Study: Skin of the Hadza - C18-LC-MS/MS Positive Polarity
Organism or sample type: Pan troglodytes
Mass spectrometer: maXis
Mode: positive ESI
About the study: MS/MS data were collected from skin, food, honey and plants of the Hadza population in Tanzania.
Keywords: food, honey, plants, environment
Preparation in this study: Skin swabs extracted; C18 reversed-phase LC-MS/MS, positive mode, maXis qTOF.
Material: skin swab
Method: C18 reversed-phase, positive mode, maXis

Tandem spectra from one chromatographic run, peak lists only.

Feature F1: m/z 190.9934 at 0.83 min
80.945	114
84.957	79
87.041	99
98.957	89
100.082	111
105.974	101
107.950	136
119.050	101
121.970	129
125.988	79
126.947	89
127.073	114
128.025	84
130.087	99
131.955	94
139.982	198
144.959	114
148.970	111
149.965	408
150.939	146
154.967	121
161.931	20
166.979	302
167.977	999
168.004	171
168.978	156
169.970	129
170.082	99
172.980	101
190.990	74

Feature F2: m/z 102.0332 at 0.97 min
79.015	467
84.958	219
84.970	120
87.865	154
88.001	123
88.022	999
89.883	48
91.027	94
96.005	22
97.028	419
99.968	55
100.032	180
100.117	39
102.034	152

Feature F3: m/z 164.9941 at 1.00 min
98.959	482
99.990	494
100.987	562
104.132	57
105.053	471
115.964	505
122.971	539
123.968	758
124.088	999
124.953	368
125.986	666
137.991	689
140.985	586
141.977	746
142.058	57
142.972	712
142.991	643
144.037	287
147.028	609
151.992	723

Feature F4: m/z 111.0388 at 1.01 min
87.000	363
88.023	999
89.000	350
90.010	350
97.029	865
98.016	331
99.011	821
99.885	51
100.026	344

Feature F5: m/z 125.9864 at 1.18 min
84.960	999
87.039	81
91.024	317
98.030	398

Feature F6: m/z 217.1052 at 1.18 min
105.043	466
127.035	68
154.977	322
157.078	305
158.921	533
159.966	423
162.013	762
174.971	152
175.943	330
176.933	381
182.125	440
184.191	42
192.949	423
195.966	381
206.993	694
210.957	279
217.104	999

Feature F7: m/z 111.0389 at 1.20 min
79.019	496
87.004	631
88.021	411
97.027	999
97.130	163
99.013	326
100.017	390
105.012	397
108.016	581
111.039	319

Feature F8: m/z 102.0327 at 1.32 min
79.014	662
79.875	73
87.988	237
88.021	999
88.120	120
91.025	249
94.084	135
97.029	603
98.022	229
100.020	188

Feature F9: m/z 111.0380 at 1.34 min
77.999	967
99.014	999
99.948	999
100.032	935
107.865	161

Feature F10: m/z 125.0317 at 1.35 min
84.958	999
90.015	522
106.997	555
108.043	455
125.034	710

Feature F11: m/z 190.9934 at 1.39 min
80.099	73
87.040	103
105.970	80
117.952	55
118.941	74
119.048	90
121.971	82
122.967	84
124.043	71
125.987	117
130.084	194
130.961	65
131.946	69
132.111	73
135.945	54
136.951	92
139.128	35
139.979	106
140.185	43
143.958	69
144.001	98
144.825	58
149.964	347
154.970	95
155.073	93
161.097	103
166.983	140
167.977	999
168.027	90
168.055	68
168.220	44
168.917	19
168.979	153
169.981	85
187.008	68
190.995	71

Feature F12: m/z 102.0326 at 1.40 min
79.018	799
80.019	203
84.958	339
88.022	999
88.068	37
88.962	71
90.951	112
97.027	606
97.136	115
